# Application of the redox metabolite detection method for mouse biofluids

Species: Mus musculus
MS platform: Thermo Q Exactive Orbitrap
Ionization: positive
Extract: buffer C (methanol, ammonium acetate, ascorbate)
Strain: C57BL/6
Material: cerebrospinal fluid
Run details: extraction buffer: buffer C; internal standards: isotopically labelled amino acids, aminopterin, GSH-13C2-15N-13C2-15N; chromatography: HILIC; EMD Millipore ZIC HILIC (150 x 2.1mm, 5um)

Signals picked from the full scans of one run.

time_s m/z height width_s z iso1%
140 165.010 8.2e4 20 - -
140 354.248 7.9e4 9 - -
141 74.096 9.2e6 6 1 6
141 212.164 3.4e5 9 - -
141 344.227 1.8e5 11 - -
141 73.065 1.8e5 12 - -
141 230.175 1.4e5 9 - -
141 155.106 1.0e5 21 - -
141 253.100 9.8e4 8 - -
141 275.232 8.0e4 8 - -
143 135.101 2.9e6 11 1 8
143 251.084 3.2e5 12 1 17
143 89.060 2.7e5 11 - -
143 152.128 2.7e5 9 - -
143 117.091 2.0e5 11 - -
144 241.133 9.2e4 12 - -
146 300.201 2.5e5 8 - -
146 283.174 1.5e5 8 - -
146 211.180 1.1e5 92 - -
147 192.159 3.9e6 8 1 9
147 239.148 9.8e5 6 1 9
147 198.149 4.5e5 6 - -
147 251.148 3.1e5 6 - -
147 256.175 2.3e5 8 - -
147 216.159 1.9e5 6 - -
147 309.253 1.8e5 15 1 19
147 284.206 1.8e5 5 - -
147 174.149 1.1e5 8 - -
147 296.206 9.2e4 6 - -
149 223.052 2.5e5 17 1 16
153 74.096 7.8e6 6 - -
153 242.093 2.0e5 15 1 13
153 151.031 9.8e4 15 - -
153 209.073 9.6e4 15 - -
153 388.393 8.9e4 72 - -
153 226.099 8.9e4 14 - -
153 240.068 8.0e4 15 - -
155 240.078 1.3e7 15 1 13
155 221.110 7.6e6 20 1 13
155 195.123 1.7e6 14 1 8
155 114.091 7.7e5 71 - -
155 195.057 6.6e5 14 1 10
155 237.105 3.6e5 20 - -
155 177.046 2.3e5 14 - -
155 205.041 2.0e5 15 1 13
155 295.237 1.1e5 17 1 29
155 212.149 8.5e4 15 - -
159 167.081 9.1e4 15 - -
161 181.026 1.4e5 12 - -
167 281.222 1.4e5 21 - -
167 309.217 8.2e4 17 - -
173 151.096 1.5e6 14 1 6
173 168.123 3.3e5 14 - -
174 267.206 9.6e4 20 - -
177 114.091 5.2e5 17 - -
179 74.096 6.2e6 15 - -
185 208.154 1.4e5 15 - -
186 144.982 5.7e5 24 - -
186 146.980 2.6e5 30 - -
186 155.081 1.2e5 18 - -
188 253.191 5.7e5 20 1 18
188 415.042 9.4e4 36 - -
194 123.055 1.8e6 12 1 6
194 170.117 1.9e5 18 1 15
195 114.091 5.4e5 23 - -
195 153.066 4.5e5 15 1 8
195 188.128 1.1e5 15 - -
195 154.050 1.0e5 14 - -
195 233.185 8.2e4 12 - -
197 74.096 5.1e6 6 - -
200 192.087 1.1e5 15 - -
211 139.050 4.7e5 17 1 7
211 178.123 1.0e5 87 - -
212 121.040 5.7e5 17 1 7
218 74.096 4.9e6 14 - -
218 239.175 1.7e6 20 1 13
218 271.074 1.5e5 18 1 13
221 185.092 1.8e5 18 - -
223 114.091 5.0e5 12 - -
232 130.159 1.2e6 18 - -
232 131.034 1.7e5 15 - -
233 114.091 5.1e5 8 - -
233 150.112 3.3e5 18 1 7
233 118.123 1.5e5 18 - -
233 74.097 7.8e4 18 - -
247 74.096 5.0e6 32 - -
247 130.159 1.2e6 15 - -
247 407.269 2.1e5 407 - -
247 136.062 1.4e5 44 - -
247 281.185 9.4e4 74 - -
248 268.103 3.4e6 20 1 10
248 191.067 1.4e5 24 - -
257 220.118 1.4e6 26 1 10
257 114.091 5.0e5 24 - -
257 180.086 4.3e5 33 - -
257 157.170 1.7e5 62 1 16
257 234.982 1.1e5 26 - -
259 162.998 2.2e5 26 - -
260 242.099 1.1e5 26 - -
263 267.008 1.2e5 29 - -
